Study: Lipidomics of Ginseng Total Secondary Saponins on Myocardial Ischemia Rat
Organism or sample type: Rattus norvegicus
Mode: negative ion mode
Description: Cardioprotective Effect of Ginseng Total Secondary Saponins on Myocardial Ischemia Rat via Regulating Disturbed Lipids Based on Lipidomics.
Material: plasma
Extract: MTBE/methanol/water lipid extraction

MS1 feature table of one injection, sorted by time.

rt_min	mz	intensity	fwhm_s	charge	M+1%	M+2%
12.75	851.564	6.4e3	29	-	-	-
12.75	966.569	5.8e3	8	-	-	-
12.75	856.693	3.3e3	8	-	-	-
12.76	873.672	9.2e3	6	1	64	-
12.76	807.587	6.5e3	3	-	-	-
12.76	906.585	5.9e3	6	-	-	-
12.76	856.531	5.0e3	5	1	70	-
12.76	848.570	4.0e3	12	-	-	-
12.78	815.629	1.2e4	6	1	78	-
12.78	780.569	8.1e3	4	-	-	-
12.78	420.306	6.1e3	3	-	-	-
12.78	792.555	3.1e3	6	-	-	-
12.79	899.615	1.1e4	5	1	47	-
12.79	422.304	9.9e3	5	-	-	-
12.79	715.472	8.9e3	8	-	-	-
12.79	861.598	7.2e3	4	1	64	-
12.79	886.580	5.4e3	8	1	50	-
12.79	600.390	3.8e3	7	-	-	-
12.79	889.555	3.4e3	4	-	-	-
12.79	779.563	3.3e3	5	-	-	-
12.79	883.531	2.0e3	5	-	-	-
12.81	683.173	8.8e3	4	-	-	-
12.81	834.579	8.6e3	8	1	55	-
12.81	884.601	4.8e3	5	-	-	-
12.81	870.550	4.7e3	4	-	-	-
12.83	850.561	1.1e4	31	-	-	-
12.83	844.545	8.9e3	6	-	-	-
12.85	894.623	6.0e3	6	-	-	-
12.85	813.540	5.9e3	4	-	-	-
12.85	852.578	4.5e3	12	-	-	-
12.86	807.574	8.7e3	5	-	-	-
12.86	798.560	7.1e3	4	-	-	-
12.86	807.554	5.2e3	5	-	-	-
12.88	794.572	7.9e3	8	-	-	-
12.88	891.570	7.4e3	8	-	-	-
12.89	916.569	9.1e3	9	-	-	-
12.89	894.206	7.8e3	5	-	-	-
12.89	968.584	6.7e3	8	-	-	-
12.89	832.829	3.3e3	4	-	-	-
12.91	842.629	1.1e4	7	-	-	-
12.91	833.659	7.3e3	5	1	39	-
12.91	890.567	7.0e3	12	-	-	-
12.91	876.615	4.8e3	7	-	-	-
12.91	856.473	4.1e3	7	3	179	-
12.91	832.944	3.2e3	5	-	-	-
12.91	750.493	2.8e3	7	-	-	-
12.93	414.822	1.0e4	4	2	62	-
12.93	855.866	7.2e3	4	1	65	-
12.93	855.879	5.7e3	7	-	-	-
12.93	829.577	4.7e3	19	-	-	-
12.93	854.632	4.6e3	8	-	-	-
12.93	855.899	4.6e3	5	-	-	-
12.93	857.198	4.1e3	9	-	-	-
12.93	855.990	3.7e3	4	-	-	-
12.93	856.005	3.6e3	4	-	-	-
12.93	414.828	3.5e3	5	-	-	-
12.93	856.083	3.4e3	5	-	-	-
12.94	856.596	1.3e4	13	-	-	-
12.94	894.674	1.1e4	7	1	58	-
12.94	429.312	9.1e3	6	-	-	-
12.94	856.737	7.3e3	6	-	-	-
12.94	855.953	5.3e3	6	2	66	-
12.94	855.914	5.0e3	7	-	-	-
12.94	855.307	4.7e3	4	2	132	-
12.94	855.328	4.4e3	7	2	118	-
12.94	855.887	4.3e3	5	-	-	-
12.94	856.021	3.6e3	6	2	138	-
12.94	856.304	3.4e3	11	-	-	-
12.94	829.696	3.1e3	7	-	-	-
12.94	855.317	2.0e3	7	-	-	-
12.96	939.622	1.2e4	7	1	44	-
12.96	718.540	9.4e3	4	-	-	-
12.96	819.616	9.3e3	11	-	-	-
12.96	848.595	7.4e3	6	-	-	-
12.96	855.358	4.2e3	7	2	71	-
12.96	869.618	2.5e3	8	-	-	-
12.97	991.636	1.1e4	7	1	73	-
12.97	881.676	7.9e3	5	-	-	-
12.97	875.613	7.7e3	5	-	-	-
12.97	870.549	5.2e3	17	-	-	-
12.97	944.677	4.9e3	9	-	-	-
12.97	804.562	2.1e3	9	-	-	-
12.99	913.620	1.1e4	8	1	82	43
12.99	414.822	6.7e3	4	-	-	-
12.99	940.641	5.8e3	9	1	60	-
12.99	800.627	5.6e3	5	-	-	-
12.99	887.605	5.5e3	6	-	-	-
13.01	754.577	1.2e4	5	-	-	-
13.01	848.630	9.5e3	11	-	-	-
13.01	747.567	8.0e3	29	-	-	-
13.01	764.561	5.1e3	5	-	-	-
13.01	716.474	4.8e3	19	-	-	-
13.01	923.582	3.2e3	12	-	-	-
13.02	971.663	1.0e4	5	1	53	-
13.02	826.642	5.5e3	6	-	-	-
13.02	805.646	5.4e3	5	-	-	-
13.02	600.390	5.0e3	6	-	-	-
13.02	865.570	4.7e3	7	-	-	-
13.02	880.611	4.4e3	12	-	-	-
13.02	887.553	3.6e3	6	-	-	-
13.02	927.646	2.4e3	6	-	-	-
13.02	791.601	2.1e3	5	-	-	-
13.02	714.545	1.8e3	4	-	-	-
13.04	527.448	1.3e4	4	-	-	-
13.04	896.639	9.6e3	9	-	-	-
13.04	737.558	7.9e3	9	-	-	-
13.04	914.609	6.3e3	7	-	-	-
13.04	922.656	5.1e3	5	-	-	-
13.04	894.548	3.5e3	10	-	-	-
13.04	865.658	3.3e3	5	-	-	-
13.06	849.670	1.1e4	5	1	48	-
13.06	667.142	7.5e3	4	-	-	-
13.06	872.579	6.0e3	9	1	61	-
13.06	914.551	4.8e3	5	-	-	-
13.06	841.571	4.6e3	9	-	-	-
13.06	934.654	4.3e3	4	-	-	-
13.06	860.600	4.1e3	4	-	-	-
13.06	960.671	3.5e3	5	-	-	-
13.06	892.674	3.1e3	5	-	-	-
13.08	816.613	8.7e3	6	1	51	-
13.08	943.674	7.3e3	5	-	-	-
13.08	863.554	3.9e3	8	-	-	-
13.08	844.611	3.1e3	6	-	-	-
13.08	863.612	2.1e3	7	-	-	-
13.09	936.632	1.1e4	5	1	40	-
13.09	848.579	9.7e3	5	-	-	-
13.09	937.662	4.9e3	5	1	88	-
13.09	953.620	3.5e3	5	-	-	-
13.09	867.586	2.2e3	5	-	-	-
13.09	953.538	1.7e3	6	-	-	-
13.09	427.296	1.7e3	7	-	-	-
13.09	844.692	1.6e3	5	-	-	-
13.11	928.640	1.1e4	5	1	46	-
13.11	898.655	9.3e3	5	1	38	-
13.11	421.835	6.6e3	6	-	-	-
13.11	906.635	5.8e3	5	-	-	-
13.13	882.671	1.0e4	6	1	55	-
13.13	969.608	4.4e3	3	-	-	-
13.13	891.589	3.4e3	5	-	-	-
13.13	854.573	2.9e3	7	-	-	-
13.13	871.582	2.6e3	12	-	-	-
13.13	568.363	2.4e3	6	-	-	-
13.15	871.663	4.8e3	6	-	-	-
13.15	828.567	2.1e3	7	-	-	-
13.16	874.596	4.3e3	4	-	-	-
13.16	744.422	2.3e3	10	-	-	-
13.16	862.537	1.8e3	6	-	-	-
13.16	835.583	1.6e3	7	-	-	-
13.16	778.541	1.2e3	8	-	-	-
13.20	857.195	4.3e3	4	-	-	-
13.22	857.251	4.6e3	10	-	-	-
13.23	858.524	9.1e3	6	-	-	-
13.23	797.655	8.7e3	5	-	-	-
13.23	857.909	8.6e3	8	2	71	-
13.23	857.892	8.1e3	8	2	57	-
13.23	730.576	7.8e3	7	-	-	-
13.23	858.010	7.7e3	7	3	81	-
13.23	857.199	6.9e3	7	3	209	-
13.23	857.376	5.8e3	8	2	142	-
13.23	863.686	5.7e3	6	-	-	-
13.23	858.275	5.3e3	6	3	241	-
13.23	858.043	5.0e3	10	3	107	-
13.23	858.096	4.8e3	10	3	101	-
13.23	859.005	4.7e3	8	2	69	-
13.23	859.021	3.9e3	7	2	83	-
13.25	858.761	1.2e4	7	1	26	-
13.25	857.409	8.9e3	7	3	225	-
13.25	858.788	8.7e3	8	-	-	-
13.25	857.932	8.4e3	8	2	57	-
13.25	857.946	8.0e3	7	2	82	-
13.25	857.280	7.6e3	4	1	62	41
13.25	857.998	7.6e3	6	3	82	-
13.25	857.388	7.3e3	8	2	123	-
13.25	871.682	6.7e3	14	-	-	-
13.25	857.325	6.3e3	7	-	-	-
13.25	857.396	6.1e3	5	2	148	-
13.25	857.359	5.9e3	7	1	74	-
13.25	858.494	5.8e3	8	3	110	-
13.25	858.105	5.7e3	8	3	84	-
13.25	858.297	5.5e3	8	2	150	-
13.25	857.347	5.3e3	8	1	70	-
13.25	857.293	5.2e3	6	1	80	61
13.25	857.182	5.1e3	5	3	207	-
13.25	858.056	5.1e3	7	3	102	-
13.25	858.977	5.0e3	7	-	-	-
13.25	858.070	4.9e3	8	3	111	-
13.25	858.992	4.9e3	4	-	-	-
13.25	857.991	4.9e3	9	3	140	-
13.25	858.187	4.6e3	4	3	158	-
13.25	858.229	4.5e3	11	3	204	-
13.25	858.211	4.0e3	8	3	235	-
13.25	858.966	3.7e3	7	3	83	-
13.25	858.361	3.3e3	8	2	138	-
13.25	856.993	3.0e3	7	3	156	-
13.26	857.921	8.9e3	8	2	56	-
13.26	858.027	8.0e3	7	2	91	-
13.26	832.619	7.8e3	5	-	-	-
13.26	858.486	7.2e3	7	3	81	-
13.26	858.249	6.3e3	7	3	205	-
13.26	857.310	5.8e3	6	1	72	53
